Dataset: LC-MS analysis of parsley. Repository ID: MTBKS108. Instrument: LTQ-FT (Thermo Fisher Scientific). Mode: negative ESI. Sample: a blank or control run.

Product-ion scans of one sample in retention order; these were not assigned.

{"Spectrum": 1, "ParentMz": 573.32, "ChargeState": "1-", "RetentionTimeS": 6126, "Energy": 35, "mz": [519.45, 520.52, 521.48, 531.56, 557.53], "abundance": [100, 17, 58, 6, 9]}

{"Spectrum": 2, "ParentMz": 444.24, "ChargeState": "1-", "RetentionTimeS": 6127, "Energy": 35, "mz": [284.20, 336.25, 376.32, 381.32, 387.37, 388.51, 389.41, 399.42, 407.28, 408.35, 415.33, 425.49, 426.15, 428.92], "abundance": [18, 14, 12, 20, 80, 57, 24, 25, 100, 73, 14, 43, 17, 19]}

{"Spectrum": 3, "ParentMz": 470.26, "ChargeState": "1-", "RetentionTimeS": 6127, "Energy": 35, "mz": [395.45, 426.34, 451.35, 452.39, 453.51], "abundance": [5, 100, 65, 28, 7]}

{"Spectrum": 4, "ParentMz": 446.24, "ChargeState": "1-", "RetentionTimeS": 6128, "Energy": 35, "mz": [136.11, 221.14, 372.31, 381.97, 389.51, 402.13, 408.50, 409.55, 410.45, 419.39, 428.36, 429.27, 430.31, 431.41], "abundance": [17, 21, 23, 100, 21, 47, 60, 64, 74, 54, 60, 85, 17, 66]}

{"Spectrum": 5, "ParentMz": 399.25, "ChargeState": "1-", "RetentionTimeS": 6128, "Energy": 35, "mz": [297.42, 313.02, 325.45, 327.37, 330.94, 337.34, 338.79, 343.41, 345.34, 353.11, 355.36, 363.06, 381.34, 383.29], "abundance": [13, 23, 79, 16, 11, 15, 14, 100, 29, 33, 60, 25, 64, 15]}

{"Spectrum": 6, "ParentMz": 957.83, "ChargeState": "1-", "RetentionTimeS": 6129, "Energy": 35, "mz": [449.65, 625.96, 627.41, 704.79, 749.87, 896.03, 898.35, 902.38, 910.87, 911.93, 921.70, 927.67, 939.96, 941.62], "abundance": [22, 26, 47, 17, 15, 14, 8, 13, 59, 14, 19, 10, 100, 28]}

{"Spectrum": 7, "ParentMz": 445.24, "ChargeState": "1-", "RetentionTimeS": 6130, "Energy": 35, "mz": [353.44, 357.38, 358.39, 381.01, 388.70, 389.39, 391.42, 400.41, 401.37, 407.42, 408.37, 409.44, 426.36, 427.30], "abundance": [13, 7, 9, 100, 10, 9, 11, 14, 17, 36, 26, 21, 21, 17]}

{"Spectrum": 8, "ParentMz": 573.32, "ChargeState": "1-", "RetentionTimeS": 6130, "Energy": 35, "mz": [519.51], "abundance": [100]}

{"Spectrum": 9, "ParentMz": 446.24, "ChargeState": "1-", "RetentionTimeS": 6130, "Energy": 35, "mz": [201.26, 220.89, 235.04, 381.85, 388.82, 389.48, 400.93, 402.14, 408.39, 410.28, 427.45, 428.39, 429.34, 431.39], "abundance": [37, 33, 40, 21, 24, 26, 33, 100, 21, 50, 52, 36, 90, 55]}

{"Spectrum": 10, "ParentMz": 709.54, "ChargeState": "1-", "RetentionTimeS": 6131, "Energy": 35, "mz": [279.36, 299.35, 300.30, 387.38, 447.40, 653.57, 655.40, 665.64], "abundance": [100, 7, 7, 53, 14, 9, 18, 5]}

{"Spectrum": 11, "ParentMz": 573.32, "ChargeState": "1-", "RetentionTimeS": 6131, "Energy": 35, "mz": [519.57, 520.55, 555.56, 556.43], "abundance": [23, 100, 7, 5]}

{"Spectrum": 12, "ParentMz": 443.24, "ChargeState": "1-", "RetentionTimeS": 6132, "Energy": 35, "mz": [253.40, 255.22, 294.26, 317.30, 353.34, 355.44, 381.30, 387.32, 389.52, 397.11, 399.72, 407.40, 424.36, 425.36], "abundance": [12, 11, 11, 13, 66, 14, 12, 47, 23, 13, 14, 100, 30, 29]}

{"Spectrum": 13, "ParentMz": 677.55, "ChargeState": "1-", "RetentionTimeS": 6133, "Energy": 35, "mz": [381.62, 503.29, 505.75, 571.45, 593.04, 613.13, 615.82, 616.78, 623.47, 633.31, 640.87, 641.69, 658.76, 659.73], "abundance": [14, 13, 12, 23, 49, 100, 59, 14, 10, 84, 13, 14, 34, 54]}

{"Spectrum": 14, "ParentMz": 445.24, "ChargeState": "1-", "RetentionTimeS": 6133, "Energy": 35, "mz": [365.46, 381.11, 388.43, 389.38, 390.50, 400.19, 401.49, 402.45, 407.30, 408.54, 409.42, 413.30, 417.44, 427.60], "abundance": [9, 100, 21, 23, 14, 12, 21, 8, 25, 22, 14, 20, 8, 11]}

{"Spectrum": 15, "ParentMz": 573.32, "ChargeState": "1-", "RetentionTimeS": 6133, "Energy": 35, "mz": [519.57], "abundance": [100]}

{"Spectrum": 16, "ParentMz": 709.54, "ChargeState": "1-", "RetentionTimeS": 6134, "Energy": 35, "mz": [279.34, 299.26, 387.37, 447.36, 637.46, 653.67, 655.36, 691.94], "abundance": [100, 11, 73, 13, 6, 5, 12, 4]}

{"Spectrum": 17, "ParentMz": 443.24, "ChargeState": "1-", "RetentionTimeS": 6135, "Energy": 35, "mz": [151.09, 259.12, 274.12, 277.43, 293.32, 353.51, 371.52, 387.42, 396.40, 399.38, 406.35, 407.50, 424.61, 425.42], "abundance": [4, 12, 4, 7, 9, 23, 5, 40, 11, 14, 4, 100, 14, 16]}

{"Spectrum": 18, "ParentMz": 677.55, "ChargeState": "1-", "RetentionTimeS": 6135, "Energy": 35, "mz": [211.35, 300.58, 335.57, 509.47, 593.13, 604.84, 613.05, 615.74, 632.35, 633.01, 637.26, 641.54, 659.15, 659.85], "abundance": [14, 13, 15, 29, 89, 11, 100, 38, 19, 9, 9, 47, 22, 52]}

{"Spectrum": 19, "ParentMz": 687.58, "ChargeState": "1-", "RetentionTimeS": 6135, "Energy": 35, "mz": [641.71, 642.71], "abundance": [57, 100]}

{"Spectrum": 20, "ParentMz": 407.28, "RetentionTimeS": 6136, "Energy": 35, "mz": [389.38], "abundance": [100]}

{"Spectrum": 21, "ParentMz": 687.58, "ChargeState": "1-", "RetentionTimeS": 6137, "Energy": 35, "mz": [641.73, 642.79], "abundance": [66, 100]}

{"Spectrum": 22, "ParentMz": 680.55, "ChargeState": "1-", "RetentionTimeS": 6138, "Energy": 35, "mz": [272.16, 420.19, 473.56, 529.40, 607.78, 617.54, 618.46, 619.81, 633.23, 634.47, 636.72, 644.65, 661.51, 662.46], "abundance": [41, 32, 34, 45, 48, 34, 31, 46, 43, 28, 45, 80, 100, 51]}

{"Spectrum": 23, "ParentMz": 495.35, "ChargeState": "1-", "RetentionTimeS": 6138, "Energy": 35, "mz": [431.09, 433.50, 435.84, 450.50, 451.43, 477.46, 478.46, 479.34, 493.44, 495.53], "abundance": [100, 13, 5, 5, 6, 43, 8, 12, 4, 5]}

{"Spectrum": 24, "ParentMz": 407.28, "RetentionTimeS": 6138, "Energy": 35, "mz": [389.35], "abundance": [100]}

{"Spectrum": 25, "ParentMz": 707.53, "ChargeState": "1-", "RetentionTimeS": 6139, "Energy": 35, "mz": [299.33, 300.34, 312.02, 519.44, 591.43, 620.42, 654.61, 662.12, 664.33, 665.40, 672.35, 680.22, 690.32, 691.06], "abundance": [98, 29, 11, 12, 15, 16, 100, 34, 30, 27, 34, 15, 62, 15]}

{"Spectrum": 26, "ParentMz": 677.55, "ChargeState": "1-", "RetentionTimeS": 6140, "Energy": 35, "mz": [292.82, 349.41, 462.62, 583.01, 594.13, 615.46, 619.36, 624.31, 632.08, 633.07, 634.02, 641.89, 660.00, 660.63], "abundance": [24, 28, 18, 31, 37, 26, 81, 51, 71, 56, 27, 30, 100, 37]}

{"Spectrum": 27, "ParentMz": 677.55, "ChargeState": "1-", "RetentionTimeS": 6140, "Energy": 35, "mz": [365.33, 421.33, 425.53, 525.56, 615.72, 616.95, 617.60, 619.89, 625.56, 633.52, 635.38, 652.92, 660.89, 661.80], "abundance": [21, 35, 33, 20, 20, 40, 39, 36, 56, 34, 63, 53, 33, 100]}

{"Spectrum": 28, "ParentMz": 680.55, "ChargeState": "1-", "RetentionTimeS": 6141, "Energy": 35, "mz": [337.24, 380.89, 480.45, 576.44, 607.03, 609.97, 622.71, 626.60, 634.53, 636.57, 644.39, 653.30, 661.73, 662.47], "abundance": [36, 16, 20, 19, 34, 14, 20, 29, 17, 14, 75, 18, 100, 56]}

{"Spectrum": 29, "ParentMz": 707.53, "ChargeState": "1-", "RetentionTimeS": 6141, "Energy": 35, "mz": [297.11, 299.16, 480.93, 619.68, 645.92, 648.80, 649.82, 651.49, 653.52, 661.90, 671.43, 686.74, 689.09, 689.84], "abundance": [9, 100, 6, 7, 6, 7, 8, 10, 69, 5, 13, 7, 16, 8]}

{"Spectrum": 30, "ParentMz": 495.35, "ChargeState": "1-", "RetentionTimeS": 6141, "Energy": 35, "mz": [297.18, 431.12, 433.58, 451.55, 459.32, 476.74, 477.45, 478.30, 479.32], "abundance": [4, 100, 6, 4, 6, 7, 40, 10, 12]}

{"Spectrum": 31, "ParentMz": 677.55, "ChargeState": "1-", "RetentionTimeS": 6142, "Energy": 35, "mz": [520.77, 583.18, 589.72, 598.84, 615.94, 617.02, 624.28, 634.07, 640.19, 641.68, 642.39, 659.83, 660.88, 663.72], "abundance": [35, 37, 27, 35, 68, 27, 42, 32, 38, 30, 55, 40, 100, 47]}

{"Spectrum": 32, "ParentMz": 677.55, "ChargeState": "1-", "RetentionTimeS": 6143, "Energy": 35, "mz": [271.43, 355.49, 439.36, 465.30, 477.53, 496.59, 553.27, 591.82, 594.14, 617.60, 619.93, 643.61, 661.03, 661.83], "abundance": [21, 46, 24, 37, 36, 25, 24, 20, 19, 22, 31, 57, 100, 84]}

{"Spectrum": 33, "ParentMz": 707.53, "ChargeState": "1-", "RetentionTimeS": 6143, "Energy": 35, "mz": [299.37, 312.27, 389.94, 393.58, 421.12, 455.29, 627.42, 653.54, 661.17, 663.80, 671.20, 679.69, 688.73, 689.79], "abundance": [100, 6, 6, 5, 7, 7, 6, 87, 11, 19, 15, 5, 22, 29]}

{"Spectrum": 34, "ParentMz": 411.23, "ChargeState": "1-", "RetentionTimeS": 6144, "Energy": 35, "mz": [281.40, 305.32, 339.29, 349.33, 351.40, 357.29, 365.37, 366.28, 367.23, 390.30, 391.37, 392.36, 393.31, 395.14], "abundance": [7, 9, 66, 22, 10, 31, 12, 7, 10, 43, 12, 100, 92, 16]}

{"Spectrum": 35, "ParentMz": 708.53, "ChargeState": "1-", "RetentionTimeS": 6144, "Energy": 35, "mz": [299.46, 300.35, 436.45, 561.62, 636.72, 654.46, 662.23, 663.74, 664.84, 665.47, 672.32, 674.08, 689.64, 691.36], "abundance": [100, 44, 13, 34, 13, 96, 11, 13, 14, 15, 29, 24, 64, 48]}

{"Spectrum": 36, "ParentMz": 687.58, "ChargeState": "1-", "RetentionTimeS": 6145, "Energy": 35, "mz": [642.76, 643.72, 671.33], "abundance": [22, 100, 8]}

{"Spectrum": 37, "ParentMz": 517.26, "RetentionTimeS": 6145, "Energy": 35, "mz": [447.26, 463.39, 475.58, 499.56, 501.12], "abundance": [4, 100, 8, 17, 4]}

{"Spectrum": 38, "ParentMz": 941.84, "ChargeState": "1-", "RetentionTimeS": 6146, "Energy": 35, "mz": [339.48, 633.65, 706.87, 811.50, 824.81, 846.01, 849.43, 850.39, 853.84, 857.48, 867.64, 905.51, 923.82, 924.68], "abundance": [26, 29, 29, 24, 63, 22, 33, 42, 29, 24, 36, 42, 97, 100]}

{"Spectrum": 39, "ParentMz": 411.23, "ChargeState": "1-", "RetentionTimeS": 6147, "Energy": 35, "mz": [339.28, 349.39, 357.38, 365.51, 367.14, 373.03, 390.24, 391.74, 392.42, 393.46], "abundance": [55, 45, 18, 14, 24, 6, 10, 22, 60, 100]}

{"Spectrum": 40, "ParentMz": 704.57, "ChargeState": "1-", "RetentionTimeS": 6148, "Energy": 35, "mz": [448.23, 449.36, 450.46, 464.64, 642.83, 646.84, 650.63, 658.72, 668.02, 685.73, 686.79, 687.70, 688.75, 689.88], "abundance": [10, 52, 22, 7, 10, 8, 29, 7, 7, 96, 71, 100, 61, 7]}

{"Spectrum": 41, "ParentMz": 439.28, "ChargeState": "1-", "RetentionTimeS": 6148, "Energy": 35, "mz": [227.21, 347.35, 376.40, 379.98, 381.39, 389.23, 394.87, 397.33, 403.02, 405.16, 411.51, 413.24, 422.72, 423.60], "abundance": [27, 66, 14, 15, 42, 17, 24, 100, 14, 15, 16, 33, 51, 82]}

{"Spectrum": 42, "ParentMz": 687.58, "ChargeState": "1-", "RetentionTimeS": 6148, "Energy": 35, "mz": [643.64], "abundance": [100]}

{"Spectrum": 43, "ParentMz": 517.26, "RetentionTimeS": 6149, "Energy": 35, "mz": [463.43, 473.55, 475.63, 499.44, 501.37], "abundance": [100, 5, 6, 22, 5]}

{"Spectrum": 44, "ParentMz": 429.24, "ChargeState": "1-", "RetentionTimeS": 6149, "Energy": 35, "mz": [143.93, 158.89, 160.93, 176.14, 339.46, 341.39, 385.41, 393.35, 396.44, 411.20, 412.15, 413.74, 414.38], "abundance": [12, 11, 9, 9, 13, 10, 12, 17, 16, 100, 8, 5, 11]}

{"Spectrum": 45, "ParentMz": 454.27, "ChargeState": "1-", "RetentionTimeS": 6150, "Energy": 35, "mz": [407.57, 408.36], "abundance": [14, 100]}

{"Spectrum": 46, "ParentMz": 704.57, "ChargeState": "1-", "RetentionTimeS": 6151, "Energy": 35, "mz": [430.31, 447.34, 448.63, 449.60, 450.47, 604.60, 650.49, 658.38, 668.28, 685.66, 686.69, 687.64, 688.81, 689.84], "abundance": [5, 4, 19, 31, 24, 5, 21, 9, 14, 73, 100, 82, 50, 8]}

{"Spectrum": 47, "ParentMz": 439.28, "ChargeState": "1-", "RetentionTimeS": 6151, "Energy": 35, "mz": [255.36, 342.25, 347.36, 351.20, 369.45, 383.50, 387.35, 395.29, 396.22, 397.18, 403.32, 405.56, 422.44, 423.40], "abundance": [23, 25, 100, 20, 31, 21, 28, 56, 53, 33, 26, 45, 44, 93]}

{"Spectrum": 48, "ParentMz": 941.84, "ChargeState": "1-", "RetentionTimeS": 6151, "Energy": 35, "mz": [619.22, 686.83, 687.72, 710.50, 783.28, 821.32, 827.78, 862.30, 877.19, 879.69, 883.95, 891.52, 903.74, 924.75], "abundance": [28, 40, 41, 28, 100, 59, 29, 38, 46, 33, 50, 29, 33, 86]}

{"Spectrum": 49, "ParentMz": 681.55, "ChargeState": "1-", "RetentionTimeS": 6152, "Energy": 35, "mz": [337.46, 359.31, 384.13, 433.89, 453.58, 533.41, 536.42, 577.32, 585.40, 627.35, 638.49, 647.07, 662.68, 663.55], "abundance": [39, 37, 55, 78, 42, 38, 50, 73, 48, 41, 43, 74, 35, 100]}

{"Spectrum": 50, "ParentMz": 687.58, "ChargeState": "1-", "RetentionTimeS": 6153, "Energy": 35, "mz": [641.70], "abundance": [100]}

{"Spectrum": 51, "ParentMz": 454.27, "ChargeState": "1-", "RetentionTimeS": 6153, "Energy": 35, "mz": [407.30, 408.43, 436.01], "abundance": [14, 100, 5]}

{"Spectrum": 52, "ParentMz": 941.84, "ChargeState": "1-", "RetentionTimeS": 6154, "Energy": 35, "mz": [392.49, 612.33, 666.43, 677.43, 718.06, 754.54, 770.77, 822.83, 896.46, 900.39, 921.94, 924.83, 925.61, 936.42], "abundance": [6, 33, 7, 9, 7, 18, 18, 6, 7, 8, 19, 100, 46, 5]}

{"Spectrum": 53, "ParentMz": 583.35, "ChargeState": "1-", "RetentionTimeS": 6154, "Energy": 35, "mz": [330.04, 410.62, 412.81, 463.38, 502.48, 520.65, 522.00, 525.56, 539.13, 547.56, 564.63, 565.55, 566.49, 583.19], "abundance": [22, 20, 20, 22, 21, 23, 21, 21, 98, 42, 51, 100, 28, 36]}

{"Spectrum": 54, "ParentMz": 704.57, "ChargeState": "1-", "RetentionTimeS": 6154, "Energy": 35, "mz": [450.47, 637.28, 643.93, 647.74, 649.67, 651.62, 661.37, 669.36, 686.51, 687.70, 688.75, 689.91, 690.78, 704.68], "abundance": [23, 27, 54, 30, 37, 84, 19, 49, 63, 100, 54, 28, 17, 41]}

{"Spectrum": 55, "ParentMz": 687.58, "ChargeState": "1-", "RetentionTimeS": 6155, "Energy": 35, "mz": [641.80], "abundance": [100]}

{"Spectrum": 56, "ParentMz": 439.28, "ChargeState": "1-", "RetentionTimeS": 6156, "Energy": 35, "mz": [309.45, 349.38, 371.03, 377.26, 379.43, 385.26, 393.60, 395.48, 403.22, 409.45, 410.21, 420.46, 421.49, 422.64], "abundance": [6, 10, 6, 19, 16, 16, 29, 37, 25, 26, 9, 13, 100, 7]}

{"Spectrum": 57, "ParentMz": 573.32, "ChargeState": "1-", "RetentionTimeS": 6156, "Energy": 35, "mz": [519.48, 520.54, 521.51, 557.53], "abundance": [100, 22, 68, 4]}

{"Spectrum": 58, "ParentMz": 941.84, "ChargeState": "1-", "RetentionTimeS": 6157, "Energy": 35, "mz": [506.36, 683.88, 693.12, 732.95, 855.71, 872.02, 882.18, 898.18, 898.91, 921.88, 923.14, 924.75, 925.69, 937.64], "abundance": [14, 21, 17, 26, 26, 27, 23, 21, 30, 27, 29, 100, 24, 17]}

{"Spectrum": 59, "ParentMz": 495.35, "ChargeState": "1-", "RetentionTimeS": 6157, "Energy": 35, "mz": [327.27, 379.77, 393.18, 431.10, 433.10, 435.79, 437.51, 439.42, 443.20, 453.06, 461.09, 463.33, 479.33, 480.30], "abundance": [5, 6, 8, 5, 5, 5, 5, 6, 9, 7, 8, 4, 100, 10]}

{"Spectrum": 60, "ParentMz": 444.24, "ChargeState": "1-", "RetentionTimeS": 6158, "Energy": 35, "mz": [313.19, 356.44, 386.42, 387.40, 388.68, 397.78, 399.34, 400.25, 407.52, 408.51, 425.40, 426.28, 429.24, 440.48], "abundance": [13, 14, 11, 62, 38, 39, 11, 18, 100, 29, 43, 12, 13, 17]}

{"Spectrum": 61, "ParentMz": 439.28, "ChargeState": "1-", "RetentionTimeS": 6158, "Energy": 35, "mz": [297.22, 349.34, 375.05, 377.45, 379.51, 381.43, 385.68, 395.43, 397.60, 403.34, 413.66, 421.32, 422.12, 439.55], "abundance": [29, 25, 12, 64, 18, 25, 26, 46, 21, 27, 12, 100, 29, 13]}

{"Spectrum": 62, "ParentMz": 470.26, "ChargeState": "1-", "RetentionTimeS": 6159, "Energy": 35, "mz": [395.66, 411.22, 424.48, 426.38, 433.80, 442.45, 451.37, 452.40, 453.54, 455.38], "abundance": [5, 5, 4, 100, 5, 6, 63, 49, 8, 6]}

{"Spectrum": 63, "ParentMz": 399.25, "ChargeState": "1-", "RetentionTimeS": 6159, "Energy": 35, "mz": [315.14, 325.40, 327.31, 331.24, 337.34, 339.42, 341.34, 343.29, 345.28, 353.46, 355.42, 362.88, 370.56, 381.34], "abundance": [7, 100, 20, 6, 56, 8, 12, 82, 25, 23, 22, 22, 6, 68]}

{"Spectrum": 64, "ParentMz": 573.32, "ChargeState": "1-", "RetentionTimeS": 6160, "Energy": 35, "mz": [519.48, 520.72, 521.60, 556.66], "abundance": [100, 26, 62, 8]}

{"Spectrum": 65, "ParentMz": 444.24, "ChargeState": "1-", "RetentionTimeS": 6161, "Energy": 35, "mz": [179.09, 354.26, 364.40, 387.48, 388.53, 389.48, 399.31, 400.35, 407.34, 408.39, 425.39, 426.43, 429.38, 439.35], "abundance": [20, 18, 23, 90, 21, 21, 31, 22, 100, 41, 49, 30, 35, 20]}

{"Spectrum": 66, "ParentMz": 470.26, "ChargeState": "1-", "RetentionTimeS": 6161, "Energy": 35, "mz": [395.44, 412.02, 424.97, 426.32, 441.91, 451.38, 452.35, 453.43], "abundance": [7, 5, 7, 92, 6, 100, 61, 11]}

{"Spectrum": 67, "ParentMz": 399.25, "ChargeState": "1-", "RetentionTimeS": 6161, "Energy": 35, "mz": [169.32, 297.47, 325.32, 327.21, 337.29, 343.30, 345.32, 354.75, 355.42, 363.25, 371.76, 380.58, 381.34, 383.56], "abundance": [9, 7, 50, 8, 37, 100, 18, 16, 20, 9, 7, 21, 33, 8]}

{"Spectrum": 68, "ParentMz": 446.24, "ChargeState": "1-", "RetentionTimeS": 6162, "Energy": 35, "mz": [304.98, 340.39, 387.26, 401.32, 402.48, 407.12, 408.45, 409.63, 410.45, 414.34, 427.67, 429.23, 430.75, 431.42], "abundance": [20, 19, 20, 39, 42, 20, 79, 15, 27, 17, 20, 100, 35, 58]}

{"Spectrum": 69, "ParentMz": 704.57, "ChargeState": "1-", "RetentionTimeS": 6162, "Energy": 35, "mz": [449.57, 450.50, 555.10, 587.12, 643.85, 647.71, 651.54, 660.58, 661.73, 669.25, 686.83, 687.76, 688.75, 689.87], "abundance": [10, 22, 17, 21, 11, 13, 21, 20, 21, 37, 100, 62, 44, 17]}

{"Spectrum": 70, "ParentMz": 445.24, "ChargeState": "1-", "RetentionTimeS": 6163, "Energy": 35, "mz": [183.05, 253.08, 316.30, 365.21, 381.14, 389.43, 399.24, 400.03, 401.08, 407.30, 408.43, 409.50, 413.46, 427.23], "abundance": [6, 7, 7, 8, 100, 11, 8, 10, 12, 13, 44, 43, 17, 26]}

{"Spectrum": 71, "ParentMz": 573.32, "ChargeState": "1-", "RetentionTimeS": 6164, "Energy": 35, "mz": [519.43], "abundance": [100]}

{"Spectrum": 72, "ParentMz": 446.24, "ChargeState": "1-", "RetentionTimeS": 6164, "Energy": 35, "mz": [319.34, 337.70, 382.09, 401.50, 402.50, 408.73, 410.34, 414.28, 417.35, 427.39, 428.46, 429.31, 431.51, 443.34], "abundance": [27, 39, 83, 77, 30, 29, 87, 34, 50, 73, 45, 100, 95, 28]}

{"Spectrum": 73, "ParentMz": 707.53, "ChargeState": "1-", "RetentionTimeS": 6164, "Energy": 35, "mz": [279.32, 299.27, 300.23, 387.35, 447.29, 653.38, 655.43, 690.52, 691.47], "abundance": [100, 12, 7, 50, 11, 9, 15, 8, 9]}

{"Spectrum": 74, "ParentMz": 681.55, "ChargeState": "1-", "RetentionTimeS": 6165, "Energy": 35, "mz": [309.51, 353.67, 388.30, 443.27, 445.58, 463.37, 549.59, 577.37, 600.65, 635.34, 637.35, 645.28, 663.29, 663.93], "abundance": [34, 54, 67, 26, 40, 24, 38, 30, 47, 44, 37, 100, 94, 33]}

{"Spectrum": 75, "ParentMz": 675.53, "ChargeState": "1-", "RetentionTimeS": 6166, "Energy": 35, "mz": [401.50, 414.11, 593.25, 613.13, 615.85, 622.85, 623.48, 631.93, 632.78, 633.60, 635.79, 641.58, 659.73, 660.64], "abundance": [41, 25, 45, 96, 94, 24, 27, 39, 35, 41, 41, 88, 100, 28]}

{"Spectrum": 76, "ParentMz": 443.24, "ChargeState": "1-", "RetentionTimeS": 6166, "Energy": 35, "mz": [261.18, 337.49, 339.39, 353.47, 371.48, 383.48, 387.38, 389.63, 396.42, 398.46, 399.38, 407.48, 424.41, 425.40], "abundance": [7, 10, 17, 15, 21, 19, 33, 7, 9, 8, 20, 100, 15, 28]}

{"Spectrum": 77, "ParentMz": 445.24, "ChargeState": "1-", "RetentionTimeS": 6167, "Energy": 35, "mz": [338.74, 381.13, 387.25, 388.58, 389.63, 400.34, 401.48, 407.24, 408.48, 409.29, 413.29, 426.45, 427.44, 439.51], "abundance": [15, 100, 15, 15, 18, 33, 17, 77, 49, 72, 58, 25, 26, 13]}

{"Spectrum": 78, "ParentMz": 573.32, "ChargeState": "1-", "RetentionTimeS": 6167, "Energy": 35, "mz": [519.48], "abundance": [100]}

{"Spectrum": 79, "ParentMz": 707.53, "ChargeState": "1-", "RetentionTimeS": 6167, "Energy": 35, "mz": [279.26, 299.34, 300.36, 387.35, 447.37, 653.52, 654.80, 655.69, 665.54, 691.02, 691.91], "abundance": [100, 15, 7, 61, 16, 7, 5, 10, 6, 6, 5]}

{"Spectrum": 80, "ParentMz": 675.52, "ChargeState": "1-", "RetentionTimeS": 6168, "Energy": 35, "mz": [427.75, 563.73, 587.35, 593.20, 597.98, 613.03, 615.79, 617.42, 623.55, 631.64, 634.63, 641.83, 659.51, 661.55], "abundance": [21, 31, 40, 100, 22, 46, 27, 21, 43, 21, 31, 47, 75, 23]}

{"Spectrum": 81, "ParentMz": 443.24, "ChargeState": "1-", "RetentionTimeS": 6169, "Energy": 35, "mz": [237.37, 277.40, 293.03, 335.21, 353.33, 355.30, 371.50, 381.32, 387.28, 389.18, 399.50, 407.47, 424.79, 425.43], "abundance": [8, 9, 6, 8, 16, 11, 6, 7, 10, 20, 17, 100, 10, 9]}

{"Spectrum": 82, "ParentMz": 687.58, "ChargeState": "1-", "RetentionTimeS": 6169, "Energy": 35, "mz": [641.81, 642.74], "abundance": [48, 100]}

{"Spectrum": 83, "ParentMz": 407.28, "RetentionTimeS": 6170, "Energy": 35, "mz": [389.35], "abundance": [100]}

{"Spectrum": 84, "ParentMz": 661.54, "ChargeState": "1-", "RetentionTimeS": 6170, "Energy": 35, "mz": [393.68, 463.59, 591.11, 603.86, 607.38, 615.63, 617.82, 623.43, 625.39, 626.42, 633.28, 643.04, 643.74, 646.15], "abundance": [25, 32, 82, 27, 82, 43, 81, 43, 94, 22, 22, 46, 100, 78]}

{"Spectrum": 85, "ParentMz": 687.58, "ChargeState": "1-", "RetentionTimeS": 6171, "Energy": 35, "mz": [641.74, 642.69], "abundance": [42, 100]}

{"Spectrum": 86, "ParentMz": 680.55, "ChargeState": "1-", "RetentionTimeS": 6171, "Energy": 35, "mz": [331.50, 380.44, 581.83, 606.73, 618.33, 626.67, 634.62, 635.71, 636.75, 642.51, 644.50, 653.81, 661.85, 662.70], "abundance": [9, 11, 6, 8, 19, 12, 28, 6, 25, 15, 10, 6, 100, 47]}

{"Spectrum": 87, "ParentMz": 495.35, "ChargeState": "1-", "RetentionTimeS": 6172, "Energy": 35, "mz": [431.13, 451.48, 476.57, 477.48, 478.62, 479.41, 480.27, 495.37], "abundance": [100, 10, 4, 28, 7, 13, 10, 5]}

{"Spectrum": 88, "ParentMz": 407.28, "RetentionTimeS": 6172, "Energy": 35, "mz": [389.36], "abundance": [100]}

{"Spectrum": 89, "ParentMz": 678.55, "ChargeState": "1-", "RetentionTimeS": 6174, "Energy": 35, "mz": [339.37, 406.87, 577.91, 606.55, 615.72, 616.70, 617.71, 619.49, 632.37, 633.77, 641.76, 659.74, 660.87, 661.73], "abundance": [11, 13, 8, 9, 28, 18, 28, 11, 21, 63, 25, 100, 39, 8]}

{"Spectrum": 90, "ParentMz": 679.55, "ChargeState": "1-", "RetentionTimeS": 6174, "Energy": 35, "mz": [562.40, 567.43, 599.74, 601.01, 607.70, 616.97, 619.30, 619.94, 625.26, 633.27, 642.84, 643.74, 660.78, 661.62], "abundance": [19, 20, 19, 23, 15, 19, 21, 16, 30, 29, 17, 15, 31, 100]}

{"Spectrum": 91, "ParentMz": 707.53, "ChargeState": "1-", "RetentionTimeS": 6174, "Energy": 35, "mz": [299.35, 341.63, 407.54, 647.78, 649.88, 653.46, 661.35, 671.01, 688.19, 689.59, 697.71], "abundance": [100, 17, 4, 7, 5, 49, 9, 10, 7, 19, 4]}
